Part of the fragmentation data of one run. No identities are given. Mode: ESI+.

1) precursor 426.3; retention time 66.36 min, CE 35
Mz=149.1 relInt=5
Mz=161.4 relInt=5
Mz=170.6 relInt=13
Mz=179.1 relInt=6
Mz=192.3 relInt=9
Mz=261.1 relInt=10
Mz=267.3 relInt=8
Mz=281.3 relInt=12
Mz=287.4 relInt=11
Mz=296.3 relInt=8
Mz=304.2 relInt=20
Mz=335.1 relInt=6
Mz=339.6 relInt=27
Mz=343.6 relInt=13
Mz=351.2 relInt=6
Mz=363.3 relInt=14
Mz=365.4 relInt=22
Mz=366.7 relInt=10
Mz=368.5 relInt=11
Mz=373.1 relInt=4
Mz=381.3 relInt=6
Mz=383.2 relInt=19
Mz=387.8 relInt=10
Mz=390.4 relInt=7
Mz=391.5 relInt=6
Mz=408.5 relInt=100
Mz=409.5 relInt=28

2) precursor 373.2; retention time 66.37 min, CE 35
Mz=127.3 relInt=5
Mz=136.9 relInt=4
Mz=145.2 relInt=11
Mz=158.0 relInt=2
Mz=169.3 relInt=3
Mz=175.2 relInt=2
Mz=183.2 relInt=3
Mz=186.9 relInt=6
Mz=193.2 relInt=2
Mz=211.0 relInt=4
Mz=216.9 relInt=2
Mz=225.5 relInt=3
Mz=233.2 relInt=6
Mz=239.2 relInt=9
Mz=242.7 relInt=4
Mz=243.4 relInt=7
Mz=249.3 relInt=14
Mz=259.1 relInt=3
Mz=273.2 relInt=4
Mz=279.2 relInt=6
Mz=280.4 relInt=4
Mz=281.3 relInt=19
Mz=287.2 relInt=3
Mz=292.5 relInt=14
Mz=293.3 relInt=3
Mz=301.1 relInt=2
Mz=310.3 relInt=2
Mz=311.9 relInt=2
Mz=317.1 relInt=8
Mz=331.7 relInt=12
Mz=337.3 relInt=18
Mz=339.2 relInt=16
Mz=343.0 relInt=4
Mz=354.2 relInt=17
Mz=355.4 relInt=100
Mz=365.4 relInt=18

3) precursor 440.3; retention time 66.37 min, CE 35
Mz=131.1 relInt=26
Mz=135.0 relInt=11
Mz=153.3 relInt=45
Mz=165.1 relInt=8
Mz=209.0 relInt=12
Mz=217.3 relInt=33
Mz=230.2 relInt=29
Mz=257.3 relInt=15
Mz=259.8 relInt=40
Mz=280.3 relInt=14
Mz=296.3 relInt=33
Mz=302.2 relInt=34
Mz=311.2 relInt=81
Mz=315.1 relInt=29
Mz=319.3 relInt=19
Mz=321.6 relInt=39
Mz=348.5 relInt=84
Mz=353.4 relInt=61
Mz=371.2 relInt=10
Mz=381.3 relInt=50
Mz=386.4 relInt=20
Mz=387.1 relInt=33
Mz=393.2 relInt=26
Mz=394.0 relInt=17
Mz=398.8 relInt=74
Mz=404.3 relInt=42
Mz=405.1 relInt=84
Mz=417.0 relInt=72
Mz=422.4 relInt=100
Mz=423.0 relInt=20

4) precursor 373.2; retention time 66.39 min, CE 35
Mz=111.1 relInt=2
Mz=127.3 relInt=3
Mz=156.9 relInt=2
Mz=169.1 relInt=18
Mz=183.3 relInt=5
Mz=191.2 relInt=6
Mz=219.2 relInt=6
Mz=224.9 relInt=6
Mz=231.2 relInt=3
Mz=243.5 relInt=5
Mz=253.1 relInt=7
Mz=263.3 relInt=7
Mz=265.3 relInt=18
Mz=268.9 relInt=6
Mz=271.3 relInt=2
Mz=279.0 relInt=10
Mz=281.4 relInt=22
Mz=285.3 relInt=2
Mz=299.3 relInt=5
Mz=309.2 relInt=7
Mz=311.0 relInt=2
Mz=313.4 relInt=3
Mz=324.2 relInt=6
Mz=327.1 relInt=2
Mz=328.4 relInt=1
Mz=332.2 relInt=10
Mz=337.4 relInt=17
Mz=338.2 relInt=3
Mz=345.6 relInt=4
Mz=355.1 relInt=100
Mz=356.4 relInt=23

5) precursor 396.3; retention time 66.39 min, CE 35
Mz=196.1 relInt=31
Mz=337.3 relInt=29
Mz=350.3 relInt=33
Mz=378.5 relInt=100
Mz=379.4 relInt=15

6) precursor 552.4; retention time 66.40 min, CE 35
Mz=191.2 relInt=29
Mz=196.8 relInt=9
Mz=269.2 relInt=49
Mz=326.0 relInt=9
Mz=358.4 relInt=26
Mz=361.6 relInt=6
Mz=408.4 relInt=9
Mz=412.3 relInt=10
Mz=449.5 relInt=12
Mz=454.1 relInt=14
Mz=455.2 relInt=9
Mz=477.1 relInt=32
Mz=480.5 relInt=31
Mz=485.3 relInt=12
Mz=499.2 relInt=15
Mz=505.3 relInt=19
Mz=508.3 relInt=13
Mz=510.1 relInt=40
Mz=511.6 relInt=51
Mz=521.3 relInt=11
Mz=525.1 relInt=45
Mz=534.4 relInt=100
Mz=535.3 relInt=98

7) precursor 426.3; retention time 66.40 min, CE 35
Mz=157.3 relInt=33
Mz=161.3 relInt=11
Mz=165.0 relInt=7
Mz=185.0 relInt=5
Mz=195.3 relInt=35
Mz=227.1 relInt=7
Mz=229.2 relInt=31
Mz=244.9 relInt=8
Mz=253.0 relInt=29
Mz=281.1 relInt=17
Mz=295.3 relInt=6
Mz=299.2 relInt=7
Mz=305.7 relInt=10
Mz=338.3 relInt=24
Mz=346.1 relInt=17
Mz=368.5 relInt=4
Mz=370.2 relInt=19
Mz=377.1 relInt=5
Mz=380.2 relInt=6
Mz=381.2 relInt=13
Mz=385.4 relInt=56
Mz=389.3 relInt=8
Mz=390.9 relInt=17
Mz=395.2 relInt=18
Mz=402.8 relInt=5
Mz=407.9 relInt=100
Mz=408.6 relInt=34
Mz=409.4 relInt=91
Mz=411.4 relInt=17
Mz=419.2 relInt=12

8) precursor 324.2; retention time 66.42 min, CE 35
Mz=212.2 relInt=5
Mz=268.2 relInt=100

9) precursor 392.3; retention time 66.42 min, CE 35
Mz=125.3 relInt=9
Mz=127.0 relInt=7
Mz=127.8 relInt=11
Mz=133.0 relInt=17
Mz=140.2 relInt=7
Mz=145.4 relInt=12
Mz=149.0 relInt=92
Mz=149.9 relInt=36
Mz=150.9 relInt=25
Mz=155.0 relInt=10
Mz=156.9 relInt=23
Mz=166.8 relInt=50
Mz=169.1 relInt=21
Mz=177.0 relInt=7
Mz=182.7 relInt=9
Mz=185.0 relInt=13
Mz=225.4 relInt=9
Mz=250.4 relInt=11
Mz=251.7 relInt=12
Mz=261.1 relInt=32
Mz=261.9 relInt=20
Mz=279.1 relInt=47
Mz=280.1 relInt=100
Mz=287.2 relInt=11
Mz=288.9 relInt=10
Mz=291.2 relInt=20
Mz=292.2 relInt=8
Mz=293.2 relInt=12
Mz=309.6 relInt=14
Mz=318.4 relInt=15
Mz=343.2 relInt=44
Mz=346.4 relInt=7
Mz=357.1 relInt=30
Mz=361.3 relInt=7
Mz=374.3 relInt=75
Mz=375.1 relInt=57

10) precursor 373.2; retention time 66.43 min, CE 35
Mz=119.1 relInt=10
Mz=147.3 relInt=3
Mz=155.0 relInt=6
Mz=175.1 relInt=4
Mz=197.3 relInt=6
Mz=199.0 relInt=3
Mz=209.6 relInt=2
Mz=212.9 relInt=6
Mz=226.1 relInt=6
Mz=229.2 relInt=9
Mz=230.2 relInt=7
Mz=245.1 relInt=4
Mz=250.2 relInt=4
Mz=253.1 relInt=3
Mz=261.5 relInt=3
Mz=262.8 relInt=14
Mz=267.2 relInt=2
Mz=279.1 relInt=12
Mz=283.3 relInt=9
Mz=297.3 relInt=16
Mz=317.5 relInt=10
Mz=327.5 relInt=9
Mz=329.1 relInt=14
Mz=337.6 relInt=6
Mz=354.3 relInt=25
Mz=355.3 relInt=100
Mz=356.3 relInt=11
Mz=373.4 relInt=9

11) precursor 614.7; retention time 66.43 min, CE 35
Mz=257.3 relInt=46
Mz=266.1 relInt=12
Mz=371.4 relInt=13
Mz=381.2 relInt=23
Mz=453.8 relInt=22
Mz=463.4 relInt=74
Mz=471.1 relInt=22
Mz=518.8 relInt=18
Mz=554.3 relInt=100
Mz=578.5 relInt=15
Mz=579.4 relInt=15
Mz=597.3 relInt=45
Mz=614.7 relInt=11

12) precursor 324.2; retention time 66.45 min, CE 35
Mz=212.1 relInt=2
Mz=268.1 relInt=100

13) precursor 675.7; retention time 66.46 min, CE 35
Mz=249.2 relInt=9
Mz=313.4 relInt=30
Mz=365.9 relInt=47
Mz=391.2 relInt=49
Mz=395.6 relInt=13
Mz=411.8 relInt=100
Mz=429.4 relInt=13
Mz=467.3 relInt=9
Mz=494.2 relInt=18
Mz=560.3 relInt=19
Mz=612.0 relInt=11
Mz=629.6 relInt=14
Mz=645.6 relInt=58
Mz=657.4 relInt=65
Mz=658.6 relInt=30

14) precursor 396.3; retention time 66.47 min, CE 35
Mz=123.1 relInt=2
Mz=129.1 relInt=12
Mz=135.0 relInt=6
Mz=153.3 relInt=4
Mz=161.2 relInt=3
Mz=192.4 relInt=4
Mz=199.3 relInt=5
Mz=231.3 relInt=4
Mz=235.1 relInt=5
Mz=253.2 relInt=3
Mz=264.3 relInt=6
Mz=302.4 relInt=14
Mz=319.3 relInt=4
Mz=328.3 relInt=21
Mz=350.4 relInt=2
Mz=357.8 relInt=2
Mz=361.4 relInt=7
Mz=372.7 relInt=6
Mz=378.2 relInt=100
Mz=379.3 relInt=29
Mz=387.9 relInt=8

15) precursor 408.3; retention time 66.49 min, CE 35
Mz=123.4 relInt=6
Mz=125.2 relInt=2
Mz=140.8 relInt=4
Mz=173.0 relInt=5
Mz=183.1 relInt=9
Mz=207.3 relInt=3
Mz=228.1 relInt=3
Mz=238.1 relInt=3
Mz=250.3 relInt=3
Mz=252.3 relInt=4
Mz=267.2 relInt=6
Mz=271.2 relInt=10
Mz=280.3 relInt=3
Mz=315.3 relInt=8
Mz=318.1 relInt=12
Mz=319.1 relInt=16
Mz=323.3 relInt=5
Mz=334.5 relInt=2
Mz=337.4 relInt=23
Mz=341.4 relInt=6
Mz=342.5 relInt=2
Mz=343.8 relInt=3
Mz=345.0 relInt=2
Mz=347.8 relInt=5
Mz=355.2 relInt=12
Mz=362.2 relInt=2
Mz=364.2 relInt=5
Mz=366.2 relInt=3
Mz=367.0 relInt=5
Mz=371.9 relInt=4
Mz=373.0 relInt=21
Mz=376.6 relInt=3
Mz=380.4 relInt=6
Mz=390.6 relInt=100
Mz=391.4 relInt=39
Mz=399.4 relInt=12

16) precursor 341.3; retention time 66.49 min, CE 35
Mz=109.0 relInt=4
Mz=118.9 relInt=2
Mz=120.5 relInt=4
Mz=135.1 relInt=12
Mz=143.1 relInt=5
Mz=147.0 relInt=7
Mz=173.2 relInt=8
Mz=177.2 relInt=8
Mz=202.9 relInt=4
Mz=215.3 relInt=8
Mz=216.8 relInt=3
Mz=227.5 relInt=2
Mz=247.3 relInt=4
Mz=253.1 relInt=2
Mz=279.2 relInt=7
Mz=300.0 relInt=1
Mz=323.3 relInt=100
Mz=324.3 relInt=3

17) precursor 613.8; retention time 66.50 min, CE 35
Mz=406.0 relInt=26
Mz=591.6 relInt=38
Mz=595.2 relInt=100

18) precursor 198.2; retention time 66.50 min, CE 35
Mz=69.0 relInt=35
Mz=79.0 relInt=19
Mz=81.1 relInt=19
Mz=83.0 relInt=90
Mz=84.2 relInt=12
Mz=84.9 relInt=14
Mz=93.0 relInt=9
Mz=94.9 relInt=100
Mz=97.0 relInt=82
Mz=99.9 relInt=9
Mz=107.1 relInt=13
Mz=109.1 relInt=22
Mz=111.0 relInt=18
Mz=113.9 relInt=39
Mz=123.0 relInt=18
Mz=124.2 relInt=7
Mz=125.2 relInt=27
Mz=128.0 relInt=36
Mz=135.1 relInt=7
Mz=138.1 relInt=13
Mz=151.1 relInt=30
Mz=152.0 relInt=28
Mz=155.9 relInt=16
Mz=157.0 relInt=32
Mz=165.9 relInt=41
Mz=169.8 relInt=17
Mz=177.2 relInt=13
Mz=180.2 relInt=28
Mz=181.1 relInt=5
Mz=189.7 relInt=17

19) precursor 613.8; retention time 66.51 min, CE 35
Mz=327.1 relInt=21
Mz=371.3 relInt=8
Mz=486.0 relInt=27
Mz=525.6 relInt=12
Mz=586.7 relInt=100
Mz=591.8 relInt=86
Mz=595.4 relInt=54

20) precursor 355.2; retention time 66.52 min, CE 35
Mz=123.0 relInt=1
Mz=125.1 relInt=1
Mz=147.2 relInt=2
Mz=162.8 relInt=1
Mz=170.1 relInt=1
Mz=179.3 relInt=3
Mz=195.2 relInt=2
Mz=201.2 relInt=2
Mz=243.2 relInt=3
Mz=259.2 relInt=1
Mz=261.2 relInt=2
Mz=267.0 relInt=1
Mz=283.1 relInt=2
Mz=293.1 relInt=2
Mz=295.3 relInt=1
Mz=313.9 relInt=38
Mz=318.9 relInt=2
Mz=327.2 relInt=5
Mz=331.7 relInt=3
Mz=334.1 relInt=4
Mz=337.2 relInt=100
Mz=338.5 relInt=4

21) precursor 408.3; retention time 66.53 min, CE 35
Mz=103.7 relInt=8
Mz=127.1 relInt=17
Mz=143.2 relInt=11
Mz=146.8 relInt=12
Mz=156.9 relInt=14
Mz=166.8 relInt=7
Mz=175.1 relInt=18
Mz=243.3 relInt=7
Mz=262.8 relInt=10
Mz=270.9 relInt=10
Mz=277.3 relInt=18
Mz=284.2 relInt=6
Mz=311.3 relInt=14
Mz=337.7 relInt=4
Mz=344.2 relInt=20
Mz=355.4 relInt=12
Mz=362.1 relInt=9
Mz=372.4 relInt=14
Mz=373.5 relInt=29
Mz=377.1 relInt=8
Mz=390.4 relInt=100
Mz=391.5 relInt=40

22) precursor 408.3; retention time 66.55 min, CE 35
Mz=123.0 relInt=22
Mz=147.7 relInt=21
Mz=154.9 relInt=21
Mz=165.1 relInt=33
Mz=183.1 relInt=25
Mz=184.8 relInt=14
Mz=217.0 relInt=27
Mz=238.0 relInt=18
Mz=243.6 relInt=23
Mz=269.4 relInt=15
Mz=278.3 relInt=16
Mz=282.4 relInt=60
Mz=297.5 relInt=69
Mz=315.4 relInt=27
Mz=323.2 relInt=12
Mz=329.6 relInt=36
Mz=337.4 relInt=21
Mz=341.2 relInt=16
Mz=350.3 relInt=45
Mz=354.4 relInt=33
Mz=355.5 relInt=69
Mz=362.5 relInt=33
Mz=366.3 relInt=55
Mz=367.8 relInt=33
Mz=373.3 relInt=75
Mz=377.4 relInt=18
Mz=385.9 relInt=59
Mz=390.6 relInt=57
Mz=391.2 relInt=100

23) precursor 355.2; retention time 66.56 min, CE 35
Mz=165.1 relInt=1
Mz=185.1 relInt=1
Mz=221.2 relInt=1
Mz=226.9 relInt=2
Mz=239.2 relInt=1
Mz=243.4 relInt=2
Mz=245.2 relInt=2
Mz=255.1 relInt=2
Mz=261.5 relInt=2
Mz=281.2 relInt=3
Mz=285.1 relInt=1
Mz=286.5 relInt=2
Mz=293.4 relInt=2
Mz=294.2 relInt=2
Mz=295.4 relInt=4
Mz=297.2 relInt=1
Mz=298.7 relInt=1
Mz=301.3 relInt=2
Mz=309.3 relInt=1
Mz=313.9 relInt=22
Mz=319.4 relInt=3
Mz=327.2 relInt=3
Mz=331.2 relInt=2
Mz=331.9 relInt=2
Mz=337.3 relInt=100

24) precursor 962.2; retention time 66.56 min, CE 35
Mz=462.6 relInt=31
Mz=638.4 relInt=100

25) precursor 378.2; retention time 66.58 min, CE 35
Mz=127.1 relInt=5
Mz=133.2 relInt=7
Mz=137.0 relInt=15
Mz=141.2 relInt=6
Mz=145.0 relInt=7
Mz=148.0 relInt=6
Mz=149.1 relInt=16
Mz=152.8 relInt=21
Mz=154.7 relInt=12
Mz=163.0 relInt=5
Mz=164.8 relInt=20
Mz=175.2 relInt=15
Mz=177.1 relInt=6
Mz=179.2 relInt=6
Mz=189.2 relInt=9
Mz=215.2 relInt=7
Mz=216.8 relInt=9
Mz=223.7 relInt=6
Mz=229.4 relInt=7
Mz=241.1 relInt=13
Mz=249.3 relInt=10
Mz=273.5 relInt=6
Mz=288.8 relInt=36
Mz=291.4 relInt=14
Mz=308.5 relInt=6
Mz=315.2 relInt=7
Mz=325.5 relInt=9
Mz=329.0 relInt=5
Mz=333.0 relInt=5
Mz=335.9 relInt=8
Mz=337.1 relInt=7
Mz=342.9 relInt=62
Mz=346.8 relInt=6
Mz=360.1 relInt=100
Mz=361.1 relInt=92
Mz=364.5 relInt=9

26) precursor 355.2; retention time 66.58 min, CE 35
Mz=129.0 relInt=2
Mz=147.2 relInt=2
Mz=159.2 relInt=2
Mz=159.8 relInt=2
Mz=165.2 relInt=3
Mz=185.2 relInt=1
Mz=187.3 relInt=1
Mz=188.9 relInt=3
Mz=206.9 relInt=3
Mz=209.2 relInt=2
Mz=210.9 relInt=2
Mz=215.2 relInt=6
Mz=225.1 relInt=6
Mz=253.0 relInt=1
Mz=256.2 relInt=4
Mz=261.2 relInt=7
Mz=265.2 relInt=2
Mz=267.3 relInt=4
Mz=273.4 relInt=2
Mz=275.3 relInt=2
Mz=281.1 relInt=3
Mz=283.3 relInt=4
Mz=287.4 relInt=2
Mz=291.1 relInt=3
Mz=297.2 relInt=4
Mz=301.2 relInt=2
Mz=309.2 relInt=3
Mz=313.2 relInt=1
Mz=313.9 relInt=37
Mz=315.1 relInt=1
Mz=325.2 relInt=2
Mz=327.2 relInt=6
Mz=331.4 relInt=2
Mz=336.6 relInt=6
Mz=337.3 relInt=100
Mz=337.9 relInt=3

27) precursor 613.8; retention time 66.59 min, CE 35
Mz=229.4 relInt=15
Mz=257.3 relInt=14
Mz=264.1 relInt=20
Mz=284.4 relInt=14
Mz=339.1 relInt=29
Mz=367.2 relInt=46
Mz=381.4 relInt=39
Mz=397.2 relInt=17
Mz=455.2 relInt=11
Mz=456.2 relInt=59
Mz=465.5 relInt=12
Mz=467.2 relInt=12
Mz=485.5 relInt=27
Mz=487.2 relInt=8
Mz=521.2 relInt=15
Mz=553.0 relInt=22
Mz=567.2 relInt=49
Mz=568.2 relInt=23
Mz=575.3 relInt=26
Mz=577.4 relInt=55
Mz=578.5 relInt=23
Mz=596.0 relInt=100

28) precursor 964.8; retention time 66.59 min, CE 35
Mz=636.3 relInt=50
Mz=744.8 relInt=47
Mz=813.7 relInt=43
Mz=941.5 relInt=100

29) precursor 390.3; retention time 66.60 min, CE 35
Mz=120.7 relInt=1
Mz=143.2 relInt=1
Mz=151.2 relInt=2
Mz=181.1 relInt=2
Mz=183.2 relInt=5
Mz=207.0 relInt=5
Mz=220.1 relInt=1
Mz=227.3 relInt=2
Mz=242.4 relInt=3
Mz=243.3 relInt=1
Mz=244.9 relInt=4
Mz=252.9 relInt=5
Mz=256.3 relInt=1
Mz=257.2 relInt=5
Mz=267.1 relInt=2
Mz=281.4 relInt=2
Mz=284.7 relInt=2
Mz=288.1 relInt=8
Mz=289.6 relInt=2
Mz=304.4 relInt=2
Mz=311.0 relInt=1
Mz=313.2 relInt=4
Mz=325.4 relInt=2
Mz=327.2 relInt=6
Mz=330.4 relInt=2
Mz=341.4 relInt=100
Mz=345.0 relInt=1
Mz=348.6 relInt=4
Mz=349.3 relInt=2
Mz=355.3 relInt=56
Mz=359.1 relInt=10
Mz=361.9 relInt=4
Mz=366.8 relInt=5
Mz=369.2 relInt=5
Mz=372.4 relInt=10
Mz=373.2 relInt=14

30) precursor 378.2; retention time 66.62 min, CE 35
Mz=121.2 relInt=11
Mz=125.0 relInt=5
Mz=127.2 relInt=6
Mz=135.1 relInt=6
Mz=137.0 relInt=8
Mz=144.8 relInt=15
Mz=147.0 relInt=18
Mz=154.9 relInt=6
Mz=158.8 relInt=16
Mz=161.1 relInt=7
Mz=162.4 relInt=10
Mz=163.3 relInt=18
Mz=187.1 relInt=8
Mz=189.2 relInt=7
Mz=207.3 relInt=5
Mz=225.1 relInt=10
Mz=227.4 relInt=22
Mz=238.6 relInt=4
Mz=239.5 relInt=12
Mz=254.8 relInt=8
Mz=267.1 relInt=12
Mz=279.0 relInt=5
Mz=289.1 relInt=12
Mz=290.7 relInt=6
Mz=291.4 relInt=8
Mz=294.0 relInt=4
Mz=301.2 relInt=14
Mz=315.3 relInt=19
Mz=319.7 relInt=7
Mz=325.1 relInt=7
Mz=329.2 relInt=8
Mz=336.7 relInt=18
Mz=342.6 relInt=25
Mz=343.3 relInt=30
Mz=360.1 relInt=100
Mz=361.0 relInt=75

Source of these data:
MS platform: LTQ-FT (Thermo Fisher Scientific)
This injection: blank or medium control
Project: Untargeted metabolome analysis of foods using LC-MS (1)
